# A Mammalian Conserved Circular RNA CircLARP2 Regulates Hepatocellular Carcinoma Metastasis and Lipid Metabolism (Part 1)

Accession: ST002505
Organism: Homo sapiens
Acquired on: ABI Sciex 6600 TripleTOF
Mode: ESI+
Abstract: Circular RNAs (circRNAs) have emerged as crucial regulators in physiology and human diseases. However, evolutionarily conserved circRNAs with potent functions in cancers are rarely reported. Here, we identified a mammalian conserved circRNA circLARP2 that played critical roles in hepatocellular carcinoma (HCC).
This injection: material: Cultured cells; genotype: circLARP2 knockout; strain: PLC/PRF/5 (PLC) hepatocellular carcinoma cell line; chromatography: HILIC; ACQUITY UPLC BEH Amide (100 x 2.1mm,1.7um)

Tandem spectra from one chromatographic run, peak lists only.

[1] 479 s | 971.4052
204.0866 50
288.1457 50
572.1917 100
756.3226 50
756.3497 50
757.3316 50
896.4341 50
962.3800 50
965.4776 50
968.4184 50

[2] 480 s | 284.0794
60.0436 67
69.0332 33
70.0657 33
80.0529 33
81.0328 33
86.9980 33
98.0567 33
100.0243 67
108.0435 100
126.0501 67
126.0564 67
138.0579 67
168.0650 67
206.0182 67

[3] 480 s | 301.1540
70.0621 67
72.0807 67
80.0479 33
84.0430 33
84.0829 33
85.0754 67
89.0308 67
97.0297 100
100.0679 33
104.1042 100
118.0865 33
132.0697 33
156.1513 100
218.9272 100

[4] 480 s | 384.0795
70.0598 33
97.0255 33
116.0749 33
125.0298 33
126.0485 33
127.0476 67
138.0513 33
151.0469 33
172.0635 67
172.0783 100
195.0762 33

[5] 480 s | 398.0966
97.0283 33
114.0536 33
129.0942 33
129.1022 33
130.0524 33
141.0676 33
154.0634 67
155.0820 33
159.0692 33
169.0575 100
186.0239 33
186.0776 67
186.0872 33
186.1179 67

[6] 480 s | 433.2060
60.0556 100
70.0680 100
98.9814 50
158.0888 100
158.0994 50
175.1128 50
175.1240 50
213.0868 50
221.0824 50
269.1296 100
286.1524 50
304.1577 100
304.1675 50
398.1534 50

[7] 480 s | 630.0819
70.0633 14
84.0404 14
97.0242 14
112.0530 100
134.0765 27
213.0211 27
226.0747 14
306.0281 14
307.0195 14
307.0466 41
314.9592 14
337.1920 14
426.9654 27
426.9828 68

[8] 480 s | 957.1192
112.0545 6
612.0351 6
612.0490 6
612.0907 17
647.2609 6
692.0107 11
692.0662 6
788.0435 11
788.0869 6
806.0145 11
806.0784 32
806.1182 17
872.4128 6
957.1117 100

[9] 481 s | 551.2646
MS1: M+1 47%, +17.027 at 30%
84.0790 33
97.0227 33
126.0532 33
130.0811 33
147.1093 100
177.0351 67
209.0891 33
226.1253 33
234.1467 33
243.1422 67
243.1597 100
272.0095 33
314.1340 67
348.1768 100

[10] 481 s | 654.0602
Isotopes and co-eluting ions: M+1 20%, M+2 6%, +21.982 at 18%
136.0607 66
232.0828 23
330.0488 10
410.0168 19
428.0226 20
428.0342 27
489.9753 10
490.0063 16
506.0590 12
508.0081 97
524.0513 7
524.0739 7
604.0200 100
622.0176 12

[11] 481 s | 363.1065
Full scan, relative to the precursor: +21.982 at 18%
97.0213 18
134.0667 18
135.0528 18
150.0829 18
151.1003 100
151.1107 54
152.0397 36
174.0729 18
176.0810 36
201.0981 18
202.1077 36
214.0230 18
230.0983 36
283.1436 36

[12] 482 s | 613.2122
147.0786 7
171.0713 5
177.0295 16
203.0478 5
231.0457 22
235.0184 10
306.0795 18
308.0864 11
340.0673 7
381.0873 16
484.1202 100
510.1260 17
538.1446 14
595.1324 5
